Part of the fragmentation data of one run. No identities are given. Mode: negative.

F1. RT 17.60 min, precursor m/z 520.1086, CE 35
strong (>30%): 358.0534 460.0124
medium (5-30%): 206.0429 400.0624 429.9889
weak (<5%): 168.9850 248.0776

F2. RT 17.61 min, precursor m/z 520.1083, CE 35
strong (>30%): 358.0613 459.9990
medium (5-30%): 206.1496 400.0739 430.1380
weak (<5%): 169.1360 248.1815 307.9812 429.4918

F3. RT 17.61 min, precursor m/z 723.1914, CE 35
strong (>30%): 553.1677 571.0219 597.0745
medium (5-30%): 287.0709 435.1534
weak (<5%): 299.1078 425.1600 577.0175 705.1811

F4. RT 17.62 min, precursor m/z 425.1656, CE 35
strong (>30%): 379.0194
medium (5-30%): 378.4104
weak (<5%): 247.0270 310.9312

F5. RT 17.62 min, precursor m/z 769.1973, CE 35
strong (>30%): 229.0924 335.1567 383.1421 435.1891 483.9420 502.1993 527.0637 589.3323 606.8705 625.1407 636.7189 640.5203 682.0471 687.2455 702.4759 707.0794 710.5515 732.9435 738.7212 748.9875 751.1745 760.1890
medium (5-30%): 297.1198 347.2084 424.0984 627.2485 654.3150

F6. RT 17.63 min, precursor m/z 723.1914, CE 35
strong (>30%): 435.1307 553.0489 554.1531 571.0571 572.0833 597.0865 598.0812
medium (5-30%): 287.1443 299.0613 425.1003 436.1622 577.0965 705.0181 706.1415
weak (<5%): 245.0952 288.1613 289.1551 300.1565 407.1262 451.1226 452.1837 559.0572 560.0328 578.1590

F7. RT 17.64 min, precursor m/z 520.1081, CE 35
strong (>30%): 358.0473 459.9805
medium (5-30%): 206.0456 400.0527 430.0558
weak (<5%): 169.0034 248.0594

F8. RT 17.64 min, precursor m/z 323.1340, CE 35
strong (>30%): 101.0050 113.1015 119.0633 143.0277 161.0671
medium (5-30%): 125.0228 130.9841 148.9228 178.9555

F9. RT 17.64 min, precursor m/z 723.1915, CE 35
strong (>30%): 553.0628 571.0477 597.0761
medium (5-30%): 435.2380
weak (<5%): 287.1272 299.0555 425.1746 577.1110 705.0656

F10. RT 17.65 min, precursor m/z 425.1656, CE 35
strong (>30%): 378.9843

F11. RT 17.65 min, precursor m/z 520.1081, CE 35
strong (>30%): 358.1362 459.9886
medium (5-30%): 206.1677 400.1218 430.0490
weak (<5%): 169.1253 248.1983 350.1873 359.1213 461.0300

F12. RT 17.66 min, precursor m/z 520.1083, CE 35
strong (>30%): 358.0637 460.0330
medium (5-30%): 206.1148 400.0225 430.0176
weak (<5%): 169.0959 248.1487 308.0916

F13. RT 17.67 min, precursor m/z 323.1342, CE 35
strong (>30%): 101.0504 113.0117 119.0223 143.0747 161.0992 179.0147
medium (5-30%): 125.1345 130.9815 149.0902
weak (<5%): 99.0567

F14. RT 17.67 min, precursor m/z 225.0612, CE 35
strong (>30%): 178.9933
weak (<5%): 207.1008

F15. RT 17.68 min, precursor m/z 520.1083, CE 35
strong (>30%): 358.0702 459.9702
medium (5-30%): 206.0923 359.2222 400.0965 430.0754 461.1252
weak (<5%): 169.0831 248.1847 431.0759

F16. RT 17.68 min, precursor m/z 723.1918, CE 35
strong (>30%): 553.0793 571.0800 597.1022
medium (5-30%): 287.1460 435.1579
weak (<5%): 299.1675 425.1699 559.0277 577.1185 704.9515

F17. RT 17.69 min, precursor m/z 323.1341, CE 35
strong (>30%): 101.0324 113.0413 118.9692 143.0117 161.0708 178.9599
medium (5-30%): 125.0361 131.0410 149.0135
weak (<5%): 115.0503 117.1073 279.2004

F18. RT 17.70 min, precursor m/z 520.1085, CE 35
strong (>30%): 358.0576 460.0037
medium (5-30%): 206.1021 400.1081 429.9985
weak (<5%): 169.1194 248.1320

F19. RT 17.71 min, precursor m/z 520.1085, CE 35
strong (>30%): 358.1226 359.1599 460.0287 461.0491
medium (5-30%): 169.1270 206.0435 400.0468 401.1407 430.0851 431.0779
weak (<5%): 207.0908 248.1649 277.9730 503.0726

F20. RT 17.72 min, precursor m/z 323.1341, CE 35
strong (>30%): 101.0664 113.0276 119.0425 131.0175 143.0089 161.0405 179.0267
medium (5-30%): 125.0590 149.0380
weak (<5%): 94.9666 99.1144 244.2469

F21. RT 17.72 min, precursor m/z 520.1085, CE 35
strong (>30%): 358.0562 460.0939
medium (5-30%): 206.0727 400.0908 430.0285
weak (<5%): 169.0062 307.9832 350.0530

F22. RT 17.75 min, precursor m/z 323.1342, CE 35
strong (>30%): 101.0586 113.0615 119.0456 143.0279 160.9544
medium (5-30%): 125.0220 131.0213 148.9962 179.0266 244.2458
weak (<5%): 178.2229 245.0768 279.0896 288.1097 289.2325

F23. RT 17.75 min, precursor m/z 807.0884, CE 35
strong (>30%): 688.8842
medium (5-30%): 301.1392 462.9734 475.1583 493.0797 519.0223 523.1039 593.0638 612.9511 630.9365 632.9807 645.0338 660.9136 670.9669 678.9938 706.8528 746.8062 762.9726 778.8719 788.9954
weak (<5%): 353.1649 461.1911 501.0628 505.1238 576.9661 587.0233 632.3770 636.9039 663.0261 703.0349

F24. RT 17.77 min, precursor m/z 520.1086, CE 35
strong (>30%): 358.0511 459.9847
medium (5-30%): 206.0676 400.0738 429.9932
weak (<5%): 169.0481 248.0642

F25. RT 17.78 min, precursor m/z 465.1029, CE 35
strong (>30%): 303.0188
medium (5-30%): 285.0537
weak (<5%): 341.1045

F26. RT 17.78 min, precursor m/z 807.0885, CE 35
strong (>30%): 632.8762 688.8878
medium (5-30%): 301.0269 463.0823 475.0815 493.0734 518.9469 523.0391 593.1514 613.0996 630.8419 644.9341 660.9263 670.9772 679.0499 706.9503 746.7646 762.9822 778.8343 788.8264
weak (<5%): 353.1669 447.0598 461.0901 501.0508 505.0977 576.9789 587.0668 636.9643 663.0148 702.8923

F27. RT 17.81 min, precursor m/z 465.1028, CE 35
strong (>30%): 303.0289
medium (5-30%): 285.0920

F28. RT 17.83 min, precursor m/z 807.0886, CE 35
strong (>30%): 632.7865 688.8922
medium (5-30%): 301.1230 463.0999 475.1149 493.0363 518.9171 523.0867 593.1712 612.9874 630.9433 645.1066 660.9343 671.0495 678.9922 706.8986 746.7922 778.8426 788.8732
weak (<5%): 353.1323 447.1179 461.0765 501.1384 504.9911 577.0483 636.9308 644.5005 663.1289 670.4219 702.7085 762.5370 763.1508

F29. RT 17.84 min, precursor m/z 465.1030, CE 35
strong (>30%): 302.9791
medium (5-30%): 285.0562
weak (<5%): 447.1235

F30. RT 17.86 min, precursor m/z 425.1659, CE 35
strong (>30%): 379.0045

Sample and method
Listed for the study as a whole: Jatropha curcas, blank sample
MS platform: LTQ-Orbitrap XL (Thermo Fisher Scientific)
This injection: organism: Jatropha curcas; dev stage: stage 1 (female flower-buds); isolate: KDRI2022_SE15_JC0001; tissue: fruit
Study: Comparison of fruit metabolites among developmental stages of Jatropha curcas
